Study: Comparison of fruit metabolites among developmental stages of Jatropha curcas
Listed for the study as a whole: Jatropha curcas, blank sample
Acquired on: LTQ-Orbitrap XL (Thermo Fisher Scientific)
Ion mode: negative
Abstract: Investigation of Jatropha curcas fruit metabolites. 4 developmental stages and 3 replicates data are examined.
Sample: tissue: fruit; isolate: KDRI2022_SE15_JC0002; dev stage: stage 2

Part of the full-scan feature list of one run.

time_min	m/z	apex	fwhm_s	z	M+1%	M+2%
8.33	407.046	3.1e5	21	1	20	-
8.33	387.113	3.0e5	47	-	-	-
8.33	698.213	2.8e5	44	-	-	-
8.33	442.924	2.3e5	34	-	-	-
8.33	384.078	2.2e5	39	1	22	31
8.33	660.396	1.6e5	51	-	-	-
8.33	209.022	1.5e5	20	-	-	-
8.33	438.096	1.4e5	42	1	25	-
8.33	225.066	1.4e5	35	-	-	-
8.33	112.986	1.4e5	9	-	-	-
8.33	217.029	1.2e5	41	-	-	-
8.36	145.014	6.6e5	32	-	-	-
8.36	171.030	5.3e5	23	-	-	-
8.36	742.066	5.0e5	23	1	24	-
8.36	331.066	3.4e5	39	-	-	-
8.36	438.930	3.3e5	44	1	23	-
8.36	128.959	2.5e5	39	-	-	-
8.36	393.014	2.5e5	25	1	18	59
8.36	269.051	2.0e5	34	-	-	-
8.36	569.073	1.7e5	44	-	-	-
8.36	257.006	9.7e4	27	-	-	-
8.36	309.022	9.6e4	21	-	-	-
8.39	522.153	4.8e5	25	1	24	-
8.42	347.098	1.5e5	23	-	-	-
8.42	128.035	1.1e5	40	-	-	-
8.45	1145.683	3.9e5	53	1	66	26
8.45	401.021	2.7e5	44	-	-	-
8.45	351.092	9.7e4	25	-	-	-
8.48	207.059	7.2e5	44	1	13	-
8.48	568.070	7.2e5	44	-	-	-
8.48	875.324	5.9e5	53	-	-	-
8.48	659.393	4.1e5	51	-	-	-
8.48	529.168	1.6e5	42	-	-	-
8.48	1448.787	1.5e5	46	-	-	-
8.48	865.295	1.4e5	41	1	38	-
8.48	304.112	1.4e5	44	-	-	-
8.48	164.950	1.2e5	56	-	-	-
8.48	1321.647	1.0e5	25	-	-	-
8.48	1049.287	1.0e5	42	1	45	69
8.50	697.210	8.1e5	49	-	-	-
